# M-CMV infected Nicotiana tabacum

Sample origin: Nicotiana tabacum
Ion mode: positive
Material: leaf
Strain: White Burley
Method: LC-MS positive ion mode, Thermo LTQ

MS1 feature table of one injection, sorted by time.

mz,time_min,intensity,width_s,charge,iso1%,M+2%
271.4,2.78,1.9e4,3,-,-,-
596.4,2.78,1.9e4,2,-,-,-
298.1,2.78,1.6e4,3,-,-,-
619.7,2.78,1.5e4,2,-,-,-
672.8,2.78,1.4e4,10,-,-,-
421.9,2.78,1.3e4,2,-,-,-
327.3,2.78,1.1e4,8,-,-,-
385.2,2.78,1.1e4,5,-,-,-
867.6,2.78,1.1e4,6,-,-,-
538.2,2.78,1.0e4,3,-,-,-
160.2,2.79,1.6e4,3,-,-,-
464.2,2.79,1.6e4,2,-,-,-
334.1,2.79,1.2e4,3,-,-,-
503.6,2.79,1.1e4,5,-,-,-
673.2,2.79,1.0e4,4,-,-,-
502.5,2.79,1.0e4,5,-,-,-
194.1,2.80,3.2e4,3,-,-,-
309.3,2.80,2.3e4,3,-,-,-
190.1,2.80,1.7e4,12,-,-,-
282.1,2.80,6.1e4,2,-,-,-
287.2,2.80,4.8e4,2,-,-,-
259.2,2.80,2.8e4,3,-,-,-
236.2,2.80,2.3e4,7,-,-,-
283.2,2.80,2.2e4,4,-,-,-
324.3,2.80,1.3e4,9,-,-,-
310.1,2.80,1.3e4,3,-,-,-
297.2,2.80,1.2e4,8,-,-,-
245.3,2.81,3.5e4,2,-,-,-
301.3,2.81,3.1e4,12,-,-,-
358.3,2.81,3.0e4,2,-,-,-
187.1,2.81,2.0e4,12,-,-,-
374.1,2.81,1.9e4,3,-,-,-
353.1,2.81,1.9e4,3,-,-,-
429.4,2.81,1.5e4,3,-,-,-
337.2,2.81,1.5e4,5,-,-,-
162.2,2.81,1.4e4,6,-,-,-
452.1,2.81,1.2e4,7,-,-,-
496.5,2.81,1.2e4,3,-,-,-
254.2,2.81,1.0e4,3,-,-,-
424.3,2.82,1.6e4,2,-,-,-
411.4,2.82,5.5e4,2,1,18,-
392.1,2.82,3.1e4,4,-,-,-
437.3,2.82,2.6e4,3,1,44,-
174.1,2.82,2.4e4,4,-,-,-
175.1,2.82,1.7e4,2,-,-,-
328.4,2.82,1.6e4,2,-,-,-
103.1,2.82,1.2e4,33,-,-,-
213.1,2.82,1.2e4,11,-,-,-
211.2,2.82,1.2e4,12,-,-,-
406.2,2.83,6.1e4,2,-,-,-
266.1,2.83,5.7e4,2,1,16,-
314.0,2.83,3.2e4,2,-,-,-
271.2,2.83,2.1e4,3,-,-,-
335.3,2.83,1.8e4,2,1,34,-
265.3,2.83,1.1e4,4,-,-,-
177.1,2.83,1.0e4,12,-,-,-
340.4,2.84,5.3e4,2,-,-,-
339.3,2.84,3.9e4,2,-,-,-
167.1,2.84,2.5e4,11,-,-,-
341.4,2.84,2.2e4,2,-,-,-
92.3,2.84,1.7e4,5,-,-,-
395.3,2.84,1.3e4,12,-,-,-
296.1,2.84,1.3e4,11,-,-,-
400.5,2.84,1.2e4,4,-,-,-
782.3,2.84,1.1e4,12,-,-,-
397.3,2.84,1.1e4,3,-,-,-
398.2,2.84,3.5e4,2,1,21,-
403.3,2.84,1.8e4,3,-,-,-
473.5,2.84,1.8e4,2,1,42,-
214.3,2.85,2.7e4,2,-,-,-
235.2,2.85,1.1e4,10,-,-,-
487.3,2.86,1.0e4,3,-,-,-
219.2,2.87,3.6e4,2,-,-,-
522.3,2.87,1.8e4,6,-,-,-
390.4,2.87,1.8e4,3,-,-,-
220.2,2.87,1.4e4,3,-,-,-
504.9,2.87,1.3e4,11,-,-,-
284.2,2.87,1.2e4,3,-,-,-
416.3,2.87,1.2e4,3,-,-,-
367.3,2.87,1.0e4,2,-,-,-
292.2,2.87,1.3e4,2,-,-,-
578.5,2.87,1.2e4,7,-,-,-
260.3,2.87,1.1e4,7,-,-,-
356.1,2.88,1.4e4,3,-,-,-
337.1,2.88,1.3e4,4,-,-,-
563.0,2.88,1.2e4,3,1,48,-
920.2,2.88,1.2e4,2,-,-,-
183.1,2.89,1.9e4,11,-,-,-
286.2,2.89,1.5e4,6,-,-,-
243.2,2.89,1.2e4,6,-,-,-
315.3,2.89,1.1e4,3,-,-,-
134.1,2.89,1.0e4,26,-,-,-
209.2,2.90,2.7e4,3,-,-,-
178.1,2.90,2.1e4,3,-,-,-
373.3,2.90,1.5e4,3,-,-,-
483.4,2.90,1.1e4,3,-,-,-
705.5,2.90,5.7e4,2,1,35,-
222.1,2.90,5.7e4,2,-,-,-
326.2,2.90,3.0e4,2,-,-,-
227.1,2.90,2.1e4,3,-,-,-
